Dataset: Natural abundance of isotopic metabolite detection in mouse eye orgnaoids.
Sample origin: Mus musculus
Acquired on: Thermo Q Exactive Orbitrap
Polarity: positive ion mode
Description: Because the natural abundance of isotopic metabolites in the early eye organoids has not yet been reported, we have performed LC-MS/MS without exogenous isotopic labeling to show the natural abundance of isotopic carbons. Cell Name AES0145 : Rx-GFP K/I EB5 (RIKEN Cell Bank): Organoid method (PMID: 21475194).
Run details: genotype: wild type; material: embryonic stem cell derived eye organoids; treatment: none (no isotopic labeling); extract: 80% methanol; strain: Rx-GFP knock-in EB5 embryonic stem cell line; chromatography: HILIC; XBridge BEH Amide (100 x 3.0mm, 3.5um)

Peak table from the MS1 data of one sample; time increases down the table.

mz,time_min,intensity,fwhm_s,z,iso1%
533.350,2.70,8.0e4,10,-,-
143.118,2.70,7.2e4,45,-,-
126.102,2.70,6.5e4,45,-,-
508.317,2.70,5.9e4,15,-,-
203.130,2.70,4.8e4,35,-,-
158.081,2.70,4.5e4,37,-,-
491.292,2.70,4.4e4,8,-,-
248.205,2.70,3.9e4,42,-,-
655.313,2.72,1.2e5,7,-,-
150.085,2.72,9.5e4,47,-,-
155.091,2.72,9.3e4,50,-,-
114.070,2.72,8.6e4,18,-,-
176.092,2.72,8.3e4,47,-,-
123.060,2.72,5.5e4,27,-,-
173.110,2.72,5.4e4,52,-,-
144.131,2.72,4.7e4,15,-,-
311.126,2.72,4.7e4,7,-,-
260.205,2.72,4.6e4,32,-,-
118.082,2.72,4.6e4,22,-,-
135.075,2.72,4.4e4,18,-,-
168.065,2.72,4.0e4,13,-,-
118.091,2.72,3.7e4,24,-,-
672.341,2.75,2.5e5,12,1,34
142.097,2.75,1.4e5,108,-,-
444.298,2.75,1.0e5,8,-,-
488.324,2.75,9.3e4,7,-,-
327.100,2.75,9.1e4,7,-,-
372.241,2.75,7.0e4,7,-,-
401.151,2.75,6.1e4,8,-,-
127.078,2.75,4.1e4,39,-,-
78.067,2.75,3.8e4,10,-,-
206.148,2.75,3.7e4,18,-,-
183.122,2.75,3.7e4,39,-,-
131.091,2.78,1.5e5,107,-,-
840.570,2.78,1.4e5,23,-,-
336.310,2.78,1.1e5,10,-,-
387.136,2.78,8.3e4,8,-,-
371.162,2.78,5.8e4,7,-,-
416.267,2.81,2.4e5,12,-,-
460.293,2.81,1.6e5,8,-,-
373.120,2.81,8.9e4,8,-,-
532.351,2.81,5.8e4,7,-,-
121.065,2.81,5.1e4,37,-,-
167.118,2.86,3.6e5,110,-,-
695.356,2.86,3.4e5,8,1,35
132.131,2.86,1.7e5,40,-,-
235.165,2.86,1.6e5,50,-,-
155.136,2.86,1.2e5,49,-,-
207.162,2.86,1.2e5,20,-,-
144.149,2.86,1.1e5,43,-,-
148.126,2.86,1.0e5,38,-,-
168.113,2.86,9.3e4,49,-,-
118.060,2.86,8.9e4,54,-,-
193.097,2.86,8.8e4,49,-,-
77.072,2.86,8.1e4,10,-,-
216.180,2.86,8.0e4,25,-,-
230.186,2.86,7.4e4,45,-,-
199.154,2.86,6.3e4,27,-,-
114.102,2.86,6.3e4,39,-,-
270.227,2.86,5.5e4,47,-,-
267.127,2.86,5.3e4,52,-,-
659.285,2.89,7.0e5,12,1,33
278.216,2.89,5.4e5,93,-,-
200.149,2.89,4.9e5,98,-,-
850.247,2.89,4.4e5,8,1,68
238.176,2.89,3.9e5,97,-,-
654.272,2.89,2.9e5,8,-,-
700.311,2.89,2.5e5,7,-,-
838.554,2.89,2.2e5,22,1,65
848.149,2.89,2.1e5,13,1,59
340.215,2.89,1.9e5,8,-,-
383.126,2.89,1.8e5,8,-,-
713.367,2.89,1.6e5,8,-,-
264.200,2.89,1.3e5,52,-,-
222.181,2.89,9.1e4,49,-,-
218.158,2.89,8.9e4,50,-,-
263.197,2.89,8.7e4,47,-,-
231.162,2.89,8.4e4,49,-,-
161.128,2.89,8.2e4,47,-,-
367.152,2.89,8.1e4,7,-,-
225.170,2.89,7.2e4,27,-,-
157.115,2.89,6.7e4,44,-,-
205.155,2.89,6.4e4,45,-,-
211.154,2.89,5.9e4,51,-,-
218.176,2.89,5.4e4,45,-,-
581.426,2.92,4.5e5,12,-,-
72.813,2.92,4.1e5,10,-,-
774.131,2.92,2.9e5,13,1,63
592.387,2.92,2.2e5,20,-,-
562.412,2.92,2.1e5,12,-,-
802.165,2.92,1.8e5,8,-,-
700.113,2.92,1.6e5,8,1,51
812.541,2.92,1.5e5,15,-,-
163.581,2.92,1.4e5,8,-,-
576.392,2.92,1.4e5,15,-,-
814.554,2.92,1.1e5,18,-,-
738.172,2.92,1.1e5,8,-,-
179.102,2.92,9.0e4,47,-,-
215.168,2.92,8.6e4,54,-,-
161.091,2.92,8.5e4,52,-,-
147.094,2.92,6.3e4,49,-,-
185.110,2.92,5.9e4,33,-,-
213.160,2.92,5.5e4,47,-,-
728.146,2.94,2.6e5,8,-,-
729.150,2.94,2.0e5,7,1,62
506.254,2.94,1.6e5,7,-,-
537.148,2.94,1.4e5,7,-,-
233.159,2.94,8.0e4,50,-,-
214.134,2.94,7.7e4,51,-,-
371.101,2.97,3.9e5,12,-,-
567.368,3.00,7.7e5,12,1,30
307.193,3.00,7.5e5,8,-,-
420.331,3.00,5.8e5,10,-,-
569.384,3.00,4.4e5,8,-,-
491.339,3.00,4.3e5,8,-,-
474.312,3.00,4.2e5,10,-,-
649.122,3.00,3.9e5,15,1,50
421.294,3.00,3.0e5,8,-,-
559.365,3.00,2.6e5,10,-,-
498.342,3.00,2.4e5,10,-,-
223.063,3.00,2.4e5,13,-,-
380.282,3.00,2.3e5,7,-,-
490.344,3.00,2.3e5,12,-,-
601.353,3.00,2.0e5,13,-,-
575.105,3.00,1.6e5,10,-,-
197.138,3.00,1.5e5,100,-,-
248.059,3.00,1.3e5,12,-,-
538.146,3.00,1.3e5,8,-,-
481.315,3.00,1.2e5,7,-,-
596.418,3.00,9.7e4,10,-,-
638.335,3.00,9.1e4,10,-,-
563.397,3.03,6.8e5,15,1,33
173.132,3.03,6.3e5,10,-,-
784.154,3.03,5.7e5,12,1,67
585.358,3.03,5.1e5,8,-,-
529.391,3.03,4.9e5,11,1,30
543.371,3.03,4.7e5,8,1,33
424.282,3.03,4.3e5,8,-,-
433.334,3.03,4.2e5,7,-,-
723.140,3.03,4.1e5,10,1,57
507.272,3.03,4.1e5,8,-,-
612.162,3.03,3.0e5,15,1,56
306.243,3.03,2.9e5,7,-,-
314.269,3.03,2.7e5,7,-,-
517.391,3.03,2.6e5,11,-,-
790.554,3.03,2.5e5,16,-,-
415.323,3.03,2.4e5,10,-,-
599.337,3.03,2.3e5,15,-,-
431.318,3.03,2.2e5,8,-,-
542.206,3.03,2.1e5,7,-,-
519.371,3.03,2.1e5,8,-,-
425.287,3.03,2.1e5,7,-,-
674.176,3.03,2.1e5,13,-,-
221.150,3.03,1.9e5,97,-,-
338.236,3.03,1.9e5,7,-,-
373.277,3.03,1.9e5,7,-,-
339.289,3.03,1.8e5,10,-,-
361.277,3.03,1.7e5,7,-,-
440.373,3.03,1.7e5,7,-,-
583.364,3.03,1.6e5,7,-,-
585.379,3.03,1.2e5,15,-,-
389.254,3.03,1.1e5,8,-,-
515.331,3.03,1.0e5,8,-,-
764.540,3.03,1.0e5,15,-,-
201.168,3.03,8.4e4,49,-,-
198.185,3.06,5.6e5,10,-,-
191.143,3.06,5.0e5,8,-,-
208.169,3.06,5.0e5,10,-,-
209.177,3.06,4.4e5,10,-,-
347.261,3.06,3.6e5,7,-,-
163.148,3.06,3.1e5,10,-,-
297.242,3.06,3.0e5,8,-,-
345.246,3.06,2.6e5,8,-,-
429.301,3.06,2.5e5,8,-,-
797.158,3.06,2.3e5,20,1,70
227.164,3.06,2.1e5,16,-,-
211.169,3.06,2.0e5,16,-,-
408.309,3.06,2.0e5,7,-,-
350.326,3.08,7.7e5,8,-,-
569.362,3.08,7.3e5,10,1,32
255.195,3.08,6.7e5,12,-,-
768.534,3.08,6.4e5,7,-,-
391.287,3.08,6.4e5,8,-,-
553.389,3.08,6.3e5,18,1,27
412.414,3.08,5.9e5,13,1,25
222.153,3.08,5.8e5,93,-,-
352.320,3.08,5.5e5,8,-,-
434.312,3.08,5.4e5,7,-,-
401.340,3.08,5.4e5,11,1,25
516.295,3.08,5.3e5,8,-,-
449.329,3.08,5.1e5,7,-,-
469.399,3.08,4.9e5,7,-,-
364.342,3.08,4.6e5,7,-,-
190.127,3.08,4.6e5,73,-,-
408.368,3.08,4.5e5,8,-,-
473.321,3.08,4.3e5,10,-,-
272.222,3.08,3.9e5,10,-,-
249.185,3.08,3.6e5,12,-,-
457.349,3.08,3.6e5,7,-,-
439.389,3.08,3.5e5,7,-,-
792.570,3.08,3.3e5,18,1,38
531.365,3.08,3.2e5,7,-,-
401.267,3.08,3.0e5,7,-,-
386.209,3.08,2.7e5,7,-,-
626.213,3.08,2.7e5,16,-,-
181.158,3.08,2.6e5,8,-,-
295.226,3.08,2.5e5,8,-,-
309.206,3.08,2.5e5,8,-,-
347.225,3.08,2.5e5,7,-,-
151.097,3.08,2.4e5,20,-,-
344.225,3.08,2.3e5,7,-,-
686.180,3.08,2.1e5,28,1,61
214.180,3.08,2.1e5,8,-,-
283.226,3.08,2.0e5,7,-,-
149.132,3.08,1.7e5,11,-,-
199.107,3.08,1.6e5,97,-,-
346.222,3.08,1.6e5,11,-,-
286.238,3.08,1.4e5,7,-,-
219.143,3.08,1.4e5,102,-,-
208.115,3.08,1.3e5,92,-,-
380.337,3.11,7.8e5,8,-,-
336.310,3.11,7.3e5,7,-,-
561.376,3.11,5.6e5,8,-,-
496.420,3.11,5.1e5,8,-,-
438.378,3.11,5.0e5,8,-,-
253.180,3.11,4.9e5,13,-,-
394.352,3.11,4.8e5,8,-,-
517.350,3.11,4.7e5,7,-,-
276.141,3.11,4.2e5,10,-,-
459.386,3.11,4.2e5,15,-,-
452.394,3.11,4.1e5,8,-,-
429.318,3.11,4.1e5,7,-,-
319.230,3.11,3.9e5,7,-,-
445.292,3.11,3.8e5,8,-,-
503.334,3.11,3.7e5,7,-,-
294.152,3.11,3.6e5,8,-,-
377.209,3.11,3.5e5,7,1,39
361.233,3.11,2.7e5,7,-,-
344.243,3.11,2.3e5,7,-,-
853.246,3.11,2.1e5,41,-,-
182.129,3.11,1.6e5,93,-,-
283.190,3.11,1.6e5,10,-,-
237.185,3.11,1.5e5,20,-,-
330.227,3.11,1.5e5,11,-,-
281.211,3.11,1.5e5,7,-,-
748.193,3.11,1.1e5,7,-,-
330.263,3.11,1.1e5,8,-,-
468.389,3.14,7.5e5,8,-,-
489.318,3.14,7.1e5,10,-,-
338.341,3.14,6.8e5,11,-,-
547.360,3.14,5.5e5,8,-,-
482.405,3.14,5.1e5,7,-,-
473.264,3.14,4.7e5,8,-,-
351.243,3.14,4.3e5,7,-,-
473.344,3.14,4.1e5,7,-,-
540.446,3.14,4.0e5,8,-,-
605.401,3.14,4.0e5,8,-,-
518.311,3.14,3.8e5,8,-,-
298.274,3.14,3.5e5,7,-,-
251.164,3.14,3.4e5,11,-,-
302.196,3.14,3.2e5,15,-,-
123.117,3.14,2.6e5,25,-,-
296.258,3.14,2.5e5,8,-,-
286.201,3.14,2.5e5,15,-,-
274.201,3.14,2.3e5,13,-,-
322.258,3.14,2.3e5,7,-,-
280.263,3.14,2.0e5,7,-,-
295.189,3.14,1.9e5,16,-,-
183.174,3.14,1.5e5,13,-,-
230.175,3.16,7.5e5,8,-,-
281.138,3.16,7.2e5,8,-,-
258.170,3.16,6.2e5,8,-,-
512.415,3.16,5.6e5,8,-,-
372.293,3.16,5.2e5,10,-,-
135.080,3.16,4.6e5,8,-,-
300.198,3.16,4.4e5,8,-,-
213.148,3.16,4.3e5,13,-,-
195.138,3.16,4.1e5,11,-,-
526.430,3.16,4.0e5,7,-,-
591.385,3.16,3.6e5,7,-,-
584.472,3.16,3.3e5,7,-,-
570.456,3.16,3.1e5,8,-,-
649.425,3.16,2.7e5,7,-,-
199.990,3.16,2.7e5,17,-,-
158.964,3.16,2.3e5,20,-,-
205.164,3.16,2.3e5,98,-,-
121.101,3.16,2.3e5,23,-,-
174.938,3.16,2.1e5,18,-,-
228.159,3.16,2.0e5,11,-,-
271.169,3.16,2.0e5,7,-,-
360.237,3.16,1.8e5,15,-,-
183.138,3.16,1.7e5,20,-,-
206.158,3.16,1.7e5,95,-,-
223.169,3.16,1.7e5,16,-,-
239.200,3.16,1.6e5,16,-,-
313.237,3.16,1.5e5,15,-,-
148.088,3.16,9.4e4,36,-,-
207.134,3.19,7.1e5,92,-,-
533.345,3.19,7.1e5,8,-,-
356.261,3.19,6.9e5,8,-,-
577.370,3.19,6.6e5,7,-,-
258.242,3.19,6.5e5,8,-,-
405.220,3.19,5.7e5,8,-,-
358.277,3.19,5.6e5,7,-,-
537.339,3.19,4.9e5,8,-,-
635.410,3.19,4.7e5,7,-,-
233.117,3.19,4.6e5,8,-,-
556.440,3.19,4.5e5,7,-,-
621.395,3.19,4.5e5,8,-,-
207.101,3.19,3.5e5,10,-,-
277.201,3.19,3.5e5,8,-,-
256.154,3.19,3.4e5,8,-,-
299.183,3.19,3.0e5,8,-,-
315.156,3.19,2.8e5,7,-,-
171.138,3.19,2.3e5,7,-,-
220.133,3.19,2.3e5,8,-,-
260.049,3.19,1.9e5,18,-,-
113.060,3.19,1.9e5,10,-,-
288.217,3.19,1.9e5,11,-,-
288.181,3.19,1.6e5,18,-,-
272.185,3.19,1.5e5,11,-,-
177.133,3.19,1.4e5,100,-,-
187.126,3.19,1.4e5,88,-,-
203.148,3.19,1.1e5,65,-,-
281.102,3.22,7.3e5,8,-,-
118.065,3.22,7.0e5,8,-,-
244.154,3.22,6.9e5,10,-,-
850.247,3.22,6.7e5,40,1,84
641.362,3.22,6.6e5,7,-,-
369.169,3.22,5.9e5,8,-,-
344.261,3.22,5.9e5,7,-,-
219.180,3.22,5.7e5,97,-,-
600.466,3.22,3.6e5,7,-,-
685.389,3.22,3.5e5,8,-,-
222.094,3.22,3.2e5,8,-,-
173.128,3.22,3.1e5,45,-,-
220.174,3.22,3.0e5,95,-,-
101.050,3.22,3.0e5,8,-,-
463.242,3.22,2.6e5,8,-,-
318.191,3.22,2.4e5,15,-,-
198.052,3.22,2.3e5,26,-,-
147.065,3.22,2.0e5,7,-,-
155.106,3.22,1.9e5,23,-,-
205.128,3.22,1.9e5,75,-,-
282.170,3.22,1.8e5,7,-,-
271.190,3.22,1.8e5,15,-,-
255.159,3.22,1.7e5,26,-,-
304.211,3.22,1.6e5,13,-,-
214.164,3.22,1.6e5,59,-,-
125.096,3.22,1.5e5,25,-,-
119.049,3.22,1.5e5,17,-,-
213.123,3.22,1.4e5,76,-,-
227.128,3.22,1.4e5,17,-,-
191.139,3.22,1.3e5,103,-,-
237.172,3.22,1.3e5,71,-,-
209.117,3.22,1.3e5,17,-,-
148.126,3.22,1.2e5,40,-,-
295.152,3.22,1.1e5,18,-,-
244.227,3.25,6.9e5,8,-,-
437.373,3.25,6.8e5,7,-,-
123.080,3.25,5.8e5,30,-,-
664.457,3.25,4.7e5,15,-,-
240.159,3.25,3.6e5,8,-,-
269.174,3.25,2.7e5,18,-,-
239.164,3.25,2.7e5,17,-,-
141.091,3.25,2.0e5,31,-,-
239.127,3.25,2.0e5,10,-,-
223.133,3.25,1.6e5,13,-,-
167.106,3.25,1.5e5,13,-,-
190.912,3.25,1.4e5,18,-,-
109.101,3.25,1.4e5,31,-,-
253.143,3.25,1.3e5,12,-,-
854.244,3.25,1.3e5,35,-,-
188.128,3.25,1.3e5,12,-,-
235.133,3.25,1.2e5,10,-,-
274.165,3.27,6.1e5,8,-,-
225.221,3.27,6.0e5,10,-,-
373.100,3.27,4.6e5,7,-,-
384.772,3.27,4.5e5,8,-,-
465.191,3.27,4.1e5,7,-,-
211.133,3.27,3.9e5,17,-,-
316.230,3.27,3.8e5,7,-,-
181.122,3.27,3.1e5,18,-,-
246.170,3.27,2.7e5,8,-,-
197.153,3.27,2.6e5,17,-,-
262.165,3.27,2.4e5,7,-,-
139.112,3.27,2.2e5,28,-,-
351.157,3.27,2.2e5,8,-,-
237.148,3.27,2.1e5,17,-,-
171.101,3.27,2.1e5,17,-,-
340.071,3.27,1.9e5,7,-,-
194.158,3.27,1.7e5,69,-,-
183.101,3.27,1.7e5,22,-,-
254.175,3.27,1.7e5,7,-,-
111.080,3.27,1.6e5,20,-,-
197.117,3.27,1.5e5,20,-,-
276.180,3.27,1.4e5,18,-,-
295.094,3.27,1.4e5,7,-,-
76.076,3.27,1.1e5,30,-,-
271.201,3.30,2.9e5,7,-,-
